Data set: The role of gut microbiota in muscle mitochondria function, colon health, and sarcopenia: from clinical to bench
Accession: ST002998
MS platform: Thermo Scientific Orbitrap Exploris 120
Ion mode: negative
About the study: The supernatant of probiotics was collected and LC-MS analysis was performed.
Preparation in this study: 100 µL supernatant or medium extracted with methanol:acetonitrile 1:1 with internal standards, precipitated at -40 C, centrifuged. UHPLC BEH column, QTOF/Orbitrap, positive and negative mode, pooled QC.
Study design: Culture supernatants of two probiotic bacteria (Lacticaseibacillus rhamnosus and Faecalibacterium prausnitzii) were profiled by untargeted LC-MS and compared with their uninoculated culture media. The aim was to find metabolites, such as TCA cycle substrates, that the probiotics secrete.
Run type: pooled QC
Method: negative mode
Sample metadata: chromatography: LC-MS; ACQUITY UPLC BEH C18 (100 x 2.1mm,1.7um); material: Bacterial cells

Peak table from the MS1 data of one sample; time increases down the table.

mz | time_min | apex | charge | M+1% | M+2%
256.2 | 0.12 | 9.9e4 | - | - | -
281.2 | 0.13 | 9.0e4 | - | - | -
283.3 | 0.15 | 3.8e5 | - | - | -
286.7 | 0.21 | 1.7e5 | - | - | -
218.1 | 0.23 | 2.6e6 | - | - | -
377.1 | 0.23 | 1.7e6 | - | - | -
489.3 | 0.23 | 1.4e6 | - | - | -
226.0 | 0.24 | 2.4e6 | - | - | -
201.0 | 0.24 | 1.9e6 | - | - | -
309.2 | 0.24 | 1.4e6 | - | - | -
183.0 | 0.26 | 1.2e6 | - | - | -
258.0 | 0.27 | 1.1e6 | - | - | -
74.1 | 0.27 | 4.0e5 | - | - | -
212.0 | 0.28 | 1.8e6 | - | - | -
505.1 | 0.28 | 1.5e6 | 1 | 39 | -
283.0 | 0.28 | 8.7e5 | - | - | -
417.1 | 0.28 | 8.4e5 | - | - | -
103.0 | 0.28 | 6.2e5 | - | - | -
372.1 | 0.29 | 1.5e6 | - | - | -
93.0 | 0.29 | 8.9e5 | - | - | -
521.1 | 0.30 | 1.3e6 | - | - | -
389.2 | 0.30 | 1.1e6 | - | - | -
434.2 | 0.30 | 9.3e5 | - | - | -
581.1 | 0.30 | 6.8e5 | 1 | 34 | -
508.0 | 0.30 | 5.4e5 | - | - | -
396.3 | 0.30 | 3.9e5 | - | - | -
202.0 | 0.31 | 1.6e6 | - | - | -
85.0 | 0.31 | 1.5e6 | - | - | -
207.0 | 0.31 | 1.0e6 | - | - | -
237.1 | 0.31 | 8.9e5 | - | - | -
263.1 | 0.31 | 5.3e5 | 1 | 30 | -
209.0 | 0.31 | 5.0e5 | - | - | -
332.2 | 0.31 | 4.1e5 | - | - | -
213.1 | 0.31 | 3.3e5 | - | - | -
454.1 | 0.32 | 1.5e6 | - | - | -
105.0 | 0.32 | 1.4e6 | - | - | -
135.0 | 0.32 | 8.0e5 | - | - | -
206.1 | 0.32 | 5.0e5 | - | - | -
821.5 | 0.32 | 4.3e5 | - | - | -
184.1 | 0.33 | 2.5e6 | 1 | 13 | -
248.1 | 0.33 | 2.1e6 | - | - | -
198.2 | 0.33 | 1.7e6 | - | - | -
295.3 | 0.33 | 1.7e6 | - | - | -
267.2 | 0.33 | 1.5e6 | - | - | -
180.1 | 0.33 | 1.4e6 | - | - | -
151.0 | 0.33 | 1.3e6 | - | - | -
309.3 | 0.33 | 1.2e6 | - | - | -
269.2 | 0.33 | 1.1e6 | - | - | -
380.0 | 0.33 | 1.1e6 | - | - | -
276.1 | 0.33 | 1.1e6 | - | - | -
234.1 | 0.33 | 9.7e5 | - | - | -
174.1 | 0.33 | 9.3e5 | - | - | -
214.1 | 0.33 | 9.1e5 | - | - | -
527.3 | 0.33 | 8.7e5 | - | - | -
241.2 | 0.33 | 8.3e5 | - | - | -
172.0 | 0.33 | 7.7e5 | - | - | -
178.1 | 0.33 | 6.7e5 | - | - | -
243.1 | 0.33 | 5.7e5 | - | - | -
318.2 | 0.33 | 4.3e5 | - | - | -
356.2 | 0.33 | 4.3e5 | - | - | -
208.1 | 0.33 | 4.2e5 | - | - | -
307.3 | 0.33 | 4.2e5 | - | - | -
377.2 | 0.33 | 4.0e5 | - | - | -
236.1 | 0.33 | 4.0e5 | - | - | -
170.1 | 0.33 | 3.9e5 | - | - | -
193.1 | 0.33 | 3.6e5 | - | - | -
351.2 | 0.33 | 3.3e5 | - | - | -
379.3 | 0.33 | 3.2e5 | - | - | -
107.1 | 0.33 | 3.0e5 | - | - | -
303.0 | 0.33 | 2.7e5 | - | - | -
292.1 | 0.33 | 2.6e5 | - | - | -
366.1 | 0.33 | 2.5e5 | - | - | -
956.6 | 0.33 | 2.4e5 | - | - | -
912.5 | 0.33 | 1.9e5 | - | - | -
848.5 | 0.33 | 1.6e5 | - | - | -
936.6 | 0.33 | 1.6e5 | - | - | -
347.2 | 0.34 | 1.4e6 | 1 | 25 | -
195.9 | 0.34 | 1.3e6 | - | - | -
313.2 | 0.34 | 1.3e6 | - | - | -
909.6 | 0.34 | 6.7e5 | 1 | 33 | -
210.0 | 0.34 | 6.6e5 | - | - | -
953.6 | 0.34 | 5.8e5 | 1 | 65 | -
997.6 | 0.34 | 5.5e5 | 1 | 65 | -
161.0 | 0.34 | 5.4e5 | - | - | -
606.0 | 0.34 | 5.3e5 | - | - | -
1041.7 | 0.34 | 4.7e5 | 1 | 77 | -
869.6 | 0.34 | 4.0e5 | - | - | -
825.5 | 0.34 | 3.4e5 | - | - | -
781.5 | 0.34 | 2.1e5 | - | - | -
363.2 | 0.34 | 2.0e5 | - | - | -
365.2 | 0.34 | 1.5e5 | - | - | -
1117.3 | 0.34 | 1.5e5 | - | - | -
892.6 | 0.34 | 1.2e5 | - | - | -
275.1 | 0.36 | 1.5e6 | - | - | -
382.1 | 0.36 | 9.5e5 | - | - | -
98.0 | 0.36 | 6.7e5 | - | - | -
340.1 | 0.37 | 9.1e5 | - | - | -
319.1 | 0.37 | 3.9e5 | - | - | -
302.1 | 0.37 | 2.6e5 | - | - | -
736.4 | 0.37 | 2.0e5 | 1 | 71 | -
824.4 | 0.37 | 1.7e5 | - | - | -
256.1 | 0.38 | 4.0e5 | - | - | -
821.4 | 0.38 | 3.2e5 | 1 | 45 | -
716.4 | 0.38 | 1.9e5 | 1 | 57 | -
175.9 | 0.38 | 1.7e5 | - | - | -
109.0 | 0.38 | 1.6e5 | - | - | -
804.4 | 0.38 | 1.3e5 | - | - | -
628.3 | 0.38 | 1.3e5 | - | - | -
77.0 | 0.38 | 1.1e5 | - | - | -
335.1 | 0.38 | 9.7e4 | - | - | -
558.3 | 0.38 | 8.6e4 | - | - | -
689.4 | 0.39 | 6.5e5 | 1 | 32 | -
645.3 | 0.39 | 5.3e5 | 1 | 38 | -
733.4 | 0.39 | 5.3e5 | 1 | 39 | -
341.1 | 0.39 | 4.4e5 | - | - | -
777.4 | 0.39 | 4.3e5 | - | - | -
391.1 | 0.39 | 3.9e5 | - | - | -
649.4 | 0.39 | 1.9e5 | - | - | -
513.3 | 0.39 | 1.5e5 | - | - | -
693.4 | 0.39 | 1.4e5 | - | - | -
145.0 | 0.40 | 2.0e6 | 1 | 7 | -
315.1 | 0.40 | 5.5e5 | - | - | -
252.0 | 0.40 | 2.9e5 | - | - | -
244.1 | 0.41 | 8.7e5 | - | - | -
237.1 | 0.41 | 7.5e5 | - | - | -
114.0 | 0.41 | 6.8e5 | - | - | -
309.3 | 0.41 | 6.1e5 | - | - | -
363.2 | 0.41 | 4.4e5 | - | - | -
672.3 | 0.41 | 2.0e5 | 1 | 57 | -
195.0 | 0.42 | 1.6e6 | - | - | -
377.2 | 0.42 | 1.1e6 | - | - | -
379.2 | 0.42 | 7.2e5 | - | - | -
541.4 | 0.42 | 3.8e5 | - | - | -
296.2 | 0.42 | 2.1e5 | - | - | -
366.1 | 0.42 | 1.2e5 | - | - | -
411.3 | 0.43 | 2.2e6 | - | - | -
137.0 | 0.43 | 2.2e6 | - | - | -
102.0 | 0.43 | 1.8e6 | - | - | -
232.0 | 0.43 | 1.7e6 | - | - | -
267.2 | 0.43 | 1.5e6 | - | - | -
127.0 | 0.43 | 1.5e6 | - | - | -
157.0 | 0.43 | 1.3e6 | - | - | -
269.2 | 0.43 | 1.2e6 | - | - | -
241.2 | 0.43 | 1.2e6 | - | - | -
385.3 | 0.43 | 1.2e6 | - | - | -
154.0 | 0.43 | 1.0e6 | - | - | -
351.2 | 0.43 | 7.7e5 | - | - | -
139.0 | 0.43 | 6.5e5 | - | - | -
381.1 | 0.43 | 6.1e5 | - | - | -
213.1 | 0.43 | 5.3e5 | - | - | -
134.0 | 0.43 | 4.8e5 | - | - | -
356.1 | 0.43 | 3.3e5 | - | - | -
97.0 | 0.43 | 2.7e5 | - | - | -
515.4 | 0.43 | 2.2e5 | - | - | -
282.1 | 0.44 | 2.0e6 | - | - | -
107.1 | 0.44 | 1.9e6 | - | - | -
155.1 | 0.44 | 1.7e6 | - | - | -
163.0 | 0.44 | 1.4e6 | - | - | -
177.0 | 0.44 | 1.4e6 | - | - | -
166.1 | 0.44 | 1.3e6 | - | - | -
150.1 | 0.44 | 1.2e6 | - | - | -
83.0 | 0.44 | 1.2e6 | - | - | -
160.0 | 0.44 | 6.9e5 | - | - | -
122.1 | 0.44 | 5.1e5 | - | - | -
329.2 | 0.44 | 3.4e5 | - | - | -
374.2 | 0.44 | 2.7e5 | - | - | -
245.0 | 0.44 | 1.9e5 | - | - | -
94.0 | 0.45 | 2.6e6 | - | - | -
136.0 | 0.45 | 2.0e6 | - | - | -
197.1 | 0.45 | 1.8e6 | - | - | -
289.2 | 0.45 | 1.2e6 | - | - | -
126.0 | 0.45 | 7.6e5 | - | - | -
91.1 | 0.45 | 6.9e5 | - | - | -
117.0 | 0.45 | 6.7e5 | - | - | -
303.0 | 0.45 | 6.0e5 | - | - | -
251.1 | 0.45 | 5.8e5 | - | - | -
211.1 | 0.45 | 5.4e5 | - | - | -
391.2 | 0.45 | 3.1e5 | - | - | -
433.0 | 0.45 | 2.5e5 | - | - | -
236.1 | 0.47 | 2.1e6 | - | - | -
477.2 | 0.47 | 1.2e6 | - | - | -
316.1 | 0.47 | 7.1e5 | - | - | -
332.2 | 0.47 | 4.7e5 | - | - | -
507.0 | 0.47 | 3.2e5 | - | - | -
336.1 | 0.47 | 3.1e5 | - | - | -
381.2 | 0.47 | 2.8e5 | - | - | -
257.1 | 0.48 | 2.3e6 | - | - | -
217.1 | 0.48 | 2.0e6 | - | - | -
205.1 | 0.48 | 1.8e6 | - | - | -
285.1 | 0.48 | 1.4e6 | - | - | -
417.2 | 0.48 | 1.0e6 | - | - | -
254.1 | 0.48 | 8.9e5 | - | - | -
382.1 | 0.48 | 7.9e5 | - | - | -
421.2 | 0.48 | 4.9e5 | - | - | -
315.1 | 0.48 | 4.4e5 | - | - | -
777.4 | 0.48 | 4.1e5 | - | - | -
305.2 | 0.48 | 4.0e5 | - | - | -
100.0 | 0.48 | 3.7e5 | - | - | -
407.2 | 0.48 | 2.6e5 | - | - | -
308.1 | 0.48 | 2.1e5 | - | - | -
267.1 | 0.49 | 2.1e6 | - | - | -
164.0 | 0.49 | 1.7e6 | - | - | -
138.0 | 0.49 | 1.4e6 | - | - | -
123.0 | 0.49 | 1.4e6 | - | - | -
399.1 | 0.49 | 1.3e6 | - | - | -
401.1 | 0.49 | 1.1e6 | - | - | -
345.1 | 0.49 | 1.1e6 | - | - | -
271.2 | 0.49 | 1.1e6 | - | - | -
305.0 | 0.49 | 1.0e6 | - | - | -
327.1 | 0.49 | 7.5e5 | - | - | -
405.1 | 0.49 | 7.3e5 | - | - | -
140.0 | 0.49 | 6.2e5 | - | - | -
733.4 | 0.49 | 4.2e5 | - | - | -
328.1 | 0.49 | 2.8e5 | - | - | -
425.2 | 0.49 | 1.4e5 | - | - | -
247.1 | 0.50 | 2.5e6 | - | - | -
194.0 | 0.50 | 1.4e6 | - | - | -
365.0 | 0.50 | 1.3e6 | - | - | -
318.2 | 0.50 | 1.3e6 | - | - | -
367.0 | 0.50 | 1.2e6 | - | - | -
341.1 | 0.50 | 7.3e5 | - | - | -
212.1 | 0.50 | 6.7e5 | - | - | -
109.0 | 0.50 | 6.6e5 | - | - | -
340.1 | 0.50 | 5.0e5 | - | - | -
311.2 | 0.50 | 4.7e5 | - | - | -
253.1 | 0.50 | 3.1e5 | - | - | -
330.1 | 0.50 | 2.4e5 | - | - | -
317.1 | 0.51 | 1.7e6 | - | - | -
144.1 | 0.51 | 1.5e6 | - | - | -
249.0 | 0.51 | 7.1e5 | - | - | -
390.2 | 0.51 | 3.9e5 | - | - | -
394.2 | 0.51 | 3.3e5 | - | - | -
393.2 | 0.51 | 3.1e5 | - | - | -
324.1 | 0.51 | 1.9e5 | - | - | -
711.3 | 0.51 | 1.2e5 | - | - | -
208.1 | 0.52 | 1.4e6 | - | - | -
304.1 | 0.52 | 4.6e5 | - | - | -
424.1 | 0.52 | 2.0e5 | - | - | -
737.4 | 0.52 | 1.4e5 | - | - | -
821.4 | 0.53 | 2.4e5 | - | - | -
427.3 | 0.53 | 2.0e5 | - | - | -
133.1 | 0.54 | 2.0e6 | - | - | -
193.1 | 0.54 | 1.3e6 | - | - | -
173.1 | 0.54 | 5.1e5 | - | - | -
215.2 | 0.54 | 3.9e5 | - | - | -
106.0 | 0.54 | 2.2e5 | - | - | -
781.4 | 0.54 | 8.9e4 | - | - | -
527.3 | 0.55 | 2.5e6 | 1 | 29 | -
248.1 | 0.55 | 2.4e6 | - | - | -
167.1 | 0.55 | 2.0e6 | - | - | -
290.2 | 0.55 | 1.8e6 | 1 | 17 | -
209.1 | 0.55 | 1.7e6 | - | - | -
263.1 | 0.55 | 1.6e6 | - | - | -
292.1 | 0.55 | 1.4e6 | - | - | -
347.2 | 0.55 | 1.2e6 | - | - | -
307.1 | 0.55 | 1.1e6 | - | - | -
222.0 | 0.55 | 1.0e6 | - | - | -
181.1 | 0.55 | 9.3e5 | - | - | -
302.1 | 0.55 | 8.5e5 | - | - | -
210.1 | 0.55 | 4.8e5 | - | - | -
137.0 | 0.55 | 4.3e5 | - | - | -
396.1 | 0.55 | 4.0e5 | - | - | -
252.1 | 0.55 | 3.8e5 | - | - | -
368.1 | 0.55 | 2.7e5 | - | - | -
376.1 | 0.55 | 1.8e5 | - | - | -
453.2 | 0.55 | 1.4e5 | - | - | -
105.0 | 0.55 | 1.2e5 | - | - | -
281.1 | 0.57 | 2.3e6 | - | - | -
163.0 | 0.57 | 2.3e6 | - | - | -
319.2 | 0.57 | 1.6e6 | - | - | -
362.1 | 0.57 | 1.4e6 | - | - | -
176.0 | 0.57 | 1.3e6 | - | - | -
241.1 | 0.57 | 9.6e5 | - | - | -
143.0 | 0.57 | 8.0e5 | - | - | -
86.0 | 0.57 | 7.4e5 | - | - | -
139.1 | 0.57 | 7.3e5 | - | - | -
289.0 | 0.57 | 4.4e5 | - | - | -
256.2 | 0.57 | 3.8e5 | - | - | -
255.1 | 0.57 | 3.5e5 | - | - | -
314.1 | 0.57 | 3.3e5 | - | - | -
306.1 | 0.57 | 3.2e5 | - | - | -
266.1 | 0.57 | 2.2e5 | - | - | -
341.3 | 0.57 | 2.0e5 | - | - | -
352.1 | 0.57 | 1.7e5 | - | - | -
361.1 | 0.57 | 1.4e5 | - | - | -
717.4 | 0.57 | 8.6e4 | - | - | -
183.1 | 0.58 | 2.6e6 | - | - | -
159.1 | 0.58 | 1.5e6 | - | - | -
311.2 | 0.58 | 1.3e6 | - | - | -
141.0 | 0.58 | 1.1e6 | - | - | -
285.1 | 0.58 | 9.1e5 | - | - | -
357.1 | 0.58 | 9.0e5 | - | - | -
150.1 | 0.58 | 8.2e5 | - | - | -
629.3 | 0.58 | 1.1e5 | - | - | -
232.0 | 0.59 | 2.6e6 | - | - | -
224.1 | 0.59 | 2.4e6 | - | - | -
207.1 | 0.59 | 2.3e6 | - | - | -
189.0 | 0.59 | 1.7e6 | - | - | -
138.1 | 0.59 | 1.1e6 | - | - | -
174.1 | 0.59 | 1.0e6 | - | - | -
99.0 | 0.59 | 9.7e5 | - | - | -
154.0 | 0.59 | 9.2e5 | - | - | -
300.0 | 0.59 | 8.9e5 | - | - | -
97.0 | 0.59 | 7.3e5 | - | - | -
469.2 | 0.59 | 3.5e5 | - | - | -
471.3 | 0.59 | 1.8e5 | - | - | -
496.3 | 0.59 | 1.4e5 | - | - | -
395.2 | 0.59 | 1.3e5 | - | - | -
218.0 | 0.60 | 2.2e6 | - | - | -
206.0 | 0.60 | 9.7e5 | - | - | -
344.1 | 0.60 | 9.4e5 | - | - | -
513.3 | 0.60 | 7.3e5 | - | - | -
321.0 | 0.60 | 2.7e5 | - | - | -
92.1 | 0.60 | 2.7e5 | - | - | -
164.0 | 0.61 | 1.4e6 | - | - | -
188.0 | 0.61 | 1.4e6 | - | - | -
229.1 | 0.61 | 6.1e5 | - | - | -
262.1 | 0.62 | 2.4e6 | - | - | -
179.1 | 0.62 | 2.3e6 | - | - | -
257.1 | 0.62 | 2.1e6 | - | - | -
392.2 | 0.62 | 1.3e6 | 1 | 24 | -
331.1 | 0.62 | 6.1e5 | - | - | -
267.1 | 0.62 | 4.8e5 | - | - | -
369.1 | 0.62 | 2.4e5 | - | - | -
312.1 | 0.62 | 1.5e5 | - | - | -
398.2 | 0.62 | 1.3e5 | - | - | -
358.2 | 0.63 | 2.0e6 | 1 | 21 | -
248.6 | 0.63 | 8.5e5 | - | - | -
145.1 | 0.63 | 6.9e5 | - | - | -
473.3 | 0.63 | 3.1e5 | - | - | -
363.2 | 0.63 | 2.3e5 | - | - | -
384.2 | 0.63 | 2.1e5 | - | - | -
444.2 | 0.63 | 9.8e4 | - | - | -
275.1 | 0.64 | 2.4e6 | - | - | -
217.1 | 0.64 | 1.8e6 | - | - | -
356.1 | 0.64 | 1.1e6 | - | - | -
557.3 | 0.64 | 1.0e6 | - | - | -
134.0 | 0.64 | 6.8e5 | - | - | -
350.2 | 0.64 | 3.5e5 | - | - | -
185.1 | 0.65 | 2.5e6 | - | - | -
155.1 | 0.65 | 2.5e6 | - | - | -
305.2 | 0.65 | 1.2e6 | - | - | -
303.1 | 0.65 | 9.6e5 | - | - | -
122.0 | 0.65 | 9.2e5 | - | - | -
517.3 | 0.65 | 7.2e5 | - | - | -
462.1 | 0.65 | 6.2e5 | - | - | -
584.3 | 0.65 | 4.8e5 | - | - | -
440.2 | 0.65 | 3.3e5 | - | - | -
374.2 | 0.65 | 2.9e5 | - | - | -
406.2 | 0.66 | 2.5e6 | - | - | -
601.3 | 0.66 | 1.7e6 | 1 | 28 | -
293.1 | 0.66 | 1.3e6 | - | - | -
143.9 | 0.66 | 1.2e6 | - | - | -
224.9 | 0.66 | 1.0e6 | - | - | -
171.1 | 0.66 | 7.8e5 | - | - | -
160.0 | 0.66 | 7.5e5 | - | - | -
308.1 | 0.66 | 4.4e5 | - | - | -
541.3 | 0.66 | 4.2e5 | - | - | -
103.0 | 0.66 | 3.4e5 | - | - | -
387.1 | 0.66 | 3.3e5 | - | - | -
439.2 | 0.66 | 3.3e5 | - | - | -
388.2 | 0.66 | 2.5e5 | - | - | -
198.0 | 0.67 | 1.5e6 | - | - | -
327.1 | 0.67 | 1.4e6 | - | - | -
301.1 | 0.67 | 1.4e6 | - | - | -
133.1 | 0.67 | 1.3e6 | - | - | -
80.0 | 0.67 | 1.2e6 | - | - | -
561.3 | 0.67 | 1.1e6 | 1 | 22 | -
135.0 | 0.67 | 9.2e5 | - | - | -
628.3 | 0.67 | 5.1e5 | - | - | -
345.1 | 0.67 | 4.8e5 | - | - | -
385.1 | 0.67 | 3.5e5 | - | - | -
266.1 | 0.67 | 2.4e5 | - | - | -
96.0 | 0.67 | 2.1e5 | - | - | -
645.3 | 0.69 | 2.4e6 | 1 | 31 | -
353.1 | 0.69 | 2.3e6 | 1 | 28 | -
97.0 | 0.69 | 1.4e6 | - | - | -
366.1 | 0.69 | 1.2e6 | - | - | -
329.2 | 0.69 | 8.0e5 | - | - | -
373.1 | 0.69 | 5.9e5 | - | - | -
246.1 | 0.69 | 5.7e5 | - | - | -
170.0 | 0.69 | 5.4e5 | - | - | -
585.3 | 0.69 | 4.9e5 | - | - | -
441.2 | 0.69 | 1.5e5 | - | - | -
429.2 | 0.70 | 1.9e6 | 1 | 27 | 13
347.2 | 0.70 | 6.6e5 | - | - | -
537.2 | 0.70 | 3.6e5 | - | - | -
597.2 | 0.70 | 3.5e5 | - | - | -
323.1 | 0.70 | 3.3e5 | - | - | -
278.1 | 0.71 | 2.1e6 | - | - | -
247.1 | 0.71 | 1.6e6 | - | - | -
605.3 | 0.71 | 1.2e6 | 1 | 31 | -
415.2 | 0.71 | 7.1e5 | 1 | 24 | -
322.1 | 0.71 | 6.1e5 | - | - | -
629.3 | 0.71 | 6.1e5 | - | - | -
491.1 | 0.71 | 5.5e5 | - | - | -
499.2 | 0.71 | 5.0e5 | - | - | -
286.1 | 0.71 | 2.6e5 | - | - | -
349.2 | 0.71 | 2.0e5 | - | - | -
74.0 | 0.71 | 2.0e5 | - | - | -
